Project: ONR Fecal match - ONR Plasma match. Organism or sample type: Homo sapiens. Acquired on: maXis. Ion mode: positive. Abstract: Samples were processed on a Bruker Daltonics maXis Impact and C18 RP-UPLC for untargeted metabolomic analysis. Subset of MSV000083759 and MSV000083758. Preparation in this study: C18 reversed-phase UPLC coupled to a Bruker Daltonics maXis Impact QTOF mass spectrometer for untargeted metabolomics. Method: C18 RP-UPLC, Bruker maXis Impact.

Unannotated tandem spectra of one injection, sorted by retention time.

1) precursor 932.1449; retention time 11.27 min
strong (>30%): 932.1432
weak (<5%): 563.3699 929.6682 930.6270

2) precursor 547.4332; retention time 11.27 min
strong (>30%): 263.1619
medium (5-30%): 264.1653 298.3488 545.4119 547.4351
weak (<5%): 193.0849 211.0935 545.4590

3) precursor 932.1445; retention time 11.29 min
strong (>30%): 932.1473
weak (<5%): 930.6434

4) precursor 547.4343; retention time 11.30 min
strong (>30%): 263.1627
medium (5-30%): 181.0821 264.1655 298.3446 545.4034 547.4299

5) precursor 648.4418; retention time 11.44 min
strong (>30%): 648.4410
medium (5-30%): 645.4930
weak (<5%): 123.0444 137.0568 181.0830 251.1302 309.1660 319.1904 337.1587 361.2358 363.1754 380.2442 646.4787

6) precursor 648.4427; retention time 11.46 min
strong (>30%): 648.4416
weak (<5%): 123.0417 137.0557 181.0838 195.1038 237.1116 307.1879 311.1438 313.1990 323.1478 329.1526 361.2389 363.1700 409.2672 499.3596 629.1006 645.5015 646.5065

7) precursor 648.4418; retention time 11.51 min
strong (>30%): 648.4420
weak (<5%): 123.0408 197.0834 223.0939 361.2430 362.2384 380.2474 389.2486 467.3061 505.3464 645.3571 645.4078 645.4974 646.5015

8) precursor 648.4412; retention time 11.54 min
strong (>30%): 648.4412
weak (<5%): 123.0418 361.2390 380.2460 621.4210 645.4681 645.5051

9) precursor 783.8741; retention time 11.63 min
strong (>30%): 783.8719
weak (<5%): 123.0431 181.0851 187.0374 197.0767 206.8960 251.1258 447.2925 781.2029 781.5469 781.6350 782.1862

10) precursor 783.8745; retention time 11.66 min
strong (>30%): 783.8725
weak (<5%): 125.0235 179.0690 187.0356 223.0936 251.1321 253.1127 409.2665 496.3278 648.4420 780.5300 781.1931 781.5220

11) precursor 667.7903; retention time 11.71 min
strong (>30%): 667.7900
medium (5-30%): 311.2971 648.1116 648.4364
weak (<5%): 123.0421 163.0709 181.0818 193.0828 209.0763 271.1160 309.1768 322.2095 323.1437 438.2879 632.4321 648.7742 664.4683 665.5792

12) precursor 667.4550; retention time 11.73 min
strong (>30%): 667.4544
weak (<5%): 123.0420 137.0602 161.0157 195.1005 203.0370 223.0934 311.1451 311.2942 648.1222 648.4415 648.7733 649.1093 664.4773 664.6039 665.3726 665.4318 665.5764

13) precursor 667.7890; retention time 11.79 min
strong (>30%): 667.7889
weak (<5%): 311.2936 313.1976 648.1049 665.4487 665.5742 666.2030

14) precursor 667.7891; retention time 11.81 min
strong (>30%): 667.7884
weak (<5%): 123.0421 311.2937 389.2600 409.2663 409.7601 467.3058 664.4891 665.4347 665.5719

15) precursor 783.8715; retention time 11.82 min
strong (>30%): 783.8715
weak (<5%): 123.0417 177.0875 179.0702 187.0379 223.0949 237.1073 251.1311 389.2622 467.3134 467.8193 469.3004 496.3393 667.7864 780.5278 781.1812 781.5656 782.1920

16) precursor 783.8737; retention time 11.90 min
strong (>30%): 783.8705
weak (<5%): 124.0865 187.0375 205.0476 205.1213 249.1096 293.1344 295.1537 313.1974 667.7994 768.8046 781.1923 781.5159 781.5606 782.2059

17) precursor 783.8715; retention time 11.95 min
strong (>30%): 783.8732
medium (5-30%): 124.0876
weak (<5%): 124.0520 175.0344 187.0396 237.1109 421.2451 551.3307 667.7828 779.8738 780.1830 780.2704 780.5138

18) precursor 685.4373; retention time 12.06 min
strong (>30%): 685.4365
weak (<5%): 123.0446 181.0851 195.1018 209.0786 235.1281 329.1646 403.2539 559.5282 667.4473 667.7988 668.1138 668.4576 682.2086 683.4293 683.5131 683.5579 683.6164

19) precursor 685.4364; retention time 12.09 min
strong (>30%): 685.4376
weak (<5%): 209.0795 226.9516 237.1139 255.1432 269.1321 409.2592 467.3106 559.5208 560.5214 615.4933 667.4597 667.7860 668.1164 679.4603 683.4371 683.5157 683.6257

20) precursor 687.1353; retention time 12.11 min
strong (>30%): 685.4387 687.1357
weak (<5%): 559.5187

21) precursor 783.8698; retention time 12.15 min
strong (>30%): 783.8758
medium (5-30%): 187.0352
weak (<5%): 124.0875 147.0034 559.5093 687.4785 715.5612 780.5197 780.6966 782.1857

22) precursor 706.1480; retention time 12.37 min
strong (>30%): 706.1478
medium (5-30%): 686.8043 687.1339 687.4713 687.8076
weak (<5%): 123.0416 181.0838 211.0968 226.9510 231.0595 329.1667 365.0225 409.2674 703.4693 703.5493

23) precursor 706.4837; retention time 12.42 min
strong (>30%): 706.4822
weak (<5%): 90.9778 118.9736 223.0948 233.1771 257.0772 295.1523 351.2316 409.2660 686.8013 687.1345 687.4667 702.9589 703.3508 703.3976 703.5434 704.5629

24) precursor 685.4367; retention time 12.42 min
strong (>30%): 685.4392
weak (<5%): 107.9700 123.0395 158.9656 209.0824 235.1309 251.0916 253.1051 277.1096 361.2365 438.2977 447.2884 682.4496 682.5679 683.3126 683.4395 683.5289 683.6281

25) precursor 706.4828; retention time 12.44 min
strong (>30%): 706.4826
weak (<5%): 158.9623 181.0798 205.0851 226.9543 269.1346 309.1664 401.1648 451.2308 466.2992 679.4648 686.8024 687.1391 687.4636 703.4788 703.5306 703.5706 704.5529

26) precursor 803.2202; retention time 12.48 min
strong (>30%): 803.2192
weak (<5%): 107.9658 137.0628 209.0778 226.9531 398.1922 467.0959 706.4864 799.5357 801.5593 801.6013 801.6499

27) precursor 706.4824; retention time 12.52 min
strong (>30%): 706.4828
weak (<5%): 64.9775 409.2661 438.2895 703.5378

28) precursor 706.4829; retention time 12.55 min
strong (>30%): 706.1480 706.4831 706.8171
weak (<5%): 705.4600 705.6846 705.7294 705.8290 706.2786 706.3901 706.5713 706.6849 706.9510

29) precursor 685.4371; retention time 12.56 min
strong (>30%): 685.4357
medium (5-30%): 123.0409 205.0453 683.4297 683.6355
weak (<5%): 193.0855 197.0838 216.9209 226.9539 253.1090 311.1453 317.1718 325.1225 325.1614 369.1847 381.1847 403.2451 682.5888

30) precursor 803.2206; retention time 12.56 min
strong (>30%): 803.2200
weak (<5%): 123.0418 186.1237 195.0992 197.0754 211.0963 226.9518 249.1078 267.1184 267.1557 706.4869 799.5106 799.7073 799.8746 800.5745

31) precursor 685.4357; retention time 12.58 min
strong (>30%): 685.4384
medium (5-30%): 223.0978 267.1216 683.4317 683.6392
weak (<5%): 137.0550 158.9644 251.1269 295.1497 311.1500 329.1619 381.1877 683.3165 683.4900

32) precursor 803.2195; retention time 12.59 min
strong (>30%): 803.2184
weak (<5%): 90.9789 123.0412 197.0815 226.9480 291.1565 706.8347

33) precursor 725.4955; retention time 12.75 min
strong (>30%): 685.4383 725.4945
medium (5-30%): 686.4402 687.4435 706.1505 706.4806 706.8176
weak (<5%): 90.9757 179.0667 197.0778 226.9478 389.2552 707.1602 722.4888 722.5908 723.5372

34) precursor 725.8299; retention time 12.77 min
strong (>30%): 685.4366 725.8301
medium (5-30%): 686.4376 706.1452 706.4828
weak (<5%): 158.9636 209.0816 226.9482 251.0071 333.2080 387.2309 421.2276 496.3376 687.4481 706.8185 707.1583 723.3924 724.2432

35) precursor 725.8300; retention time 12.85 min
strong (>30%): 725.8301
medium (5-30%): 685.4360 686.4382
weak (<5%): 158.9662 209.0781 216.9223 217.1075 223.0957 380.2468 447.2885 496.8200 687.4427 706.1478 706.4791 706.8163 722.5172 722.7232 723.5258

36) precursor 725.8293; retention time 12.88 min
strong (>30%): 725.8302
medium (5-30%): 685.4322 686.4380
weak (<5%): 123.0423 158.9666 177.0908 181.0836 209.0746 331.2108 438.2843 687.4429 706.1500 706.4860 723.5176 723.5623

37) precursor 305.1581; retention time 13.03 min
strong (>30%): 305.1581
medium (5-30%): 167.9933 217.1033 303.1422
weak (<5%): 212.2385 249.1126

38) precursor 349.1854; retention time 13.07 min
strong (>30%): 349.1859
medium (5-30%): 193.0819 347.1703
weak (<5%): 119.0858 291.1200 347.1303
